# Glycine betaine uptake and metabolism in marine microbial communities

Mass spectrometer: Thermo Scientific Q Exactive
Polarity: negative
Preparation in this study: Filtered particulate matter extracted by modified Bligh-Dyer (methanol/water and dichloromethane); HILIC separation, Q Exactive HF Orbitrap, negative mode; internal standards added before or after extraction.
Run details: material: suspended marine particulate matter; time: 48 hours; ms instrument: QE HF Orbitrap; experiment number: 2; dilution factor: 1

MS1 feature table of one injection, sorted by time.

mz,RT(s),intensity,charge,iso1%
89.023,12,1.7e5,-,-
256.847,14,2.3e5,-,-
61.005,14,2.3e5,-,-
61.002,15,4.0e5,-,-
60.869,16,4.8e5,-,-
82.960,16,1.5e5,-,-
214.077,16,1.1e5,-,-
146.024,16,9.8e4,-,-
60.978,17,2.8e5,-,-
61.012,17,2.0e5,-,-
60.973,17,1.4e5,-,-
81.045,18,5.8e5,-,-
61.017,18,3.1e5,-,-
97.040,18,2.7e5,-,-
102.055,18,1.3e5,-,-
68.013,18,4.9e5,-,-
123.055,18,4.9e5,-,-
138.066,18,3.9e5,-,-
124.051,18,3.4e5,-,-
96.056,18,2.8e5,-,-
227.971,18,2.0e5,-,-
111.019,18,1.4e5,-,-
93.008,18,1.4e5,-,-
121.051,19,7.0e5,-,-
133.051,19,7.0e5,-,-
60.870,19,6.7e5,-,-
105.045,19,6.7e5,-,-
130.040,19,6.2e5,-,-
148.051,19,6.2e5,-,-
136.051,19,5.8e5,-,-
157.051,19,5.4e5,-,-
134.035,19,5.4e5,-,-
163.062,19,5.4e5,-,-
118.040,19,5.2e5,-,-
131.035,19,5.0e5,-,-
171.067,19,4.8e5,-,-
186.078,19,4.4e5,-,-
159.067,19,4.1e5,-,-
122.035,19,3.9e5,-,-
66.009,19,3.8e5,-,-
95.024,19,3.8e5,-,-
175.062,19,3.6e5,-,-
162.067,19,3.4e5,-,-
110.035,19,3.4e5,-,-
107.024,19,3.3e5,-,-
177.078,19,3.3e5,-,-
173.083,19,3.2e5,-,-
189.078,19,3.1e5,-,-
162.078,19,3.0e5,-,-
90.009,19,2.5e5,-,-
161.083,19,2.4e5,-,-
134.071,19,2.4e5,-,-
213.088,19,2.3e5,-,-
190.073,19,2.3e5,-,-
135.067,19,2.3e5,-,-
144.056,19,2.2e5,-,-
116.024,19,2.0e5,-,-
149.046,19,1.8e5,-,-
202.073,19,1.8e5,-,-
125.035,19,1.4e5,-,-
115.075,20,5.0e5,-,-
198.078,20,3.6e5,-,-
65.997,20,3.5e5,-,-
61.036,20,3.0e5,-,-
146.071,20,2.5e5,-,-
108.019,20,2.4e5,-,-
94.029,20,1.3e5,-,-
60.957,21,2.9e5,-,-
281.249,22,9.2e4,-,-
227.962,24,2.1e5,-,-
227.202,24,1.7e5,-,-
311.169,24,1.7e5,-,-
80.916,24,9.7e4,-,-
117.091,24,8.9e4,-,-
195.905,25,1.5e5,-,-
61.027,28,3.0e5,-,-
100.003,28,1.1e5,-,-
60.973,29,1.9e5,-,-
227.957,30,2.0e5,-,-
128.009,30,1.8e5,-,-
198.078,32,2.0e5,-,-
162.078,33,1.5e5,-,-
141.001,33,1.3e5,-,-
118.932,34,8.2e4,-,-
120.056,36,7.2e5,-,-
123.055,36,5.3e5,-,-
133.051,36,5.0e5,-,-
111.055,36,4.1e5,-,-
129.091,36,2.6e5,-,-
173.083,36,1.9e5,-,-
111.019,36,1.5e5,-,-
167.057,36,1.1e5,-,-
137.035,36,1.1e5,-,-
105.045,37,5.0e5,-,-
163.062,37,4.4e5,-,-
61.003,37,3.5e5,-,-
102.055,38,1.3e5,-,-
178.902,38,1.8e5,-,-
227.951,40,2.2e5,-,-
146.965,42,9.6e4,-,-
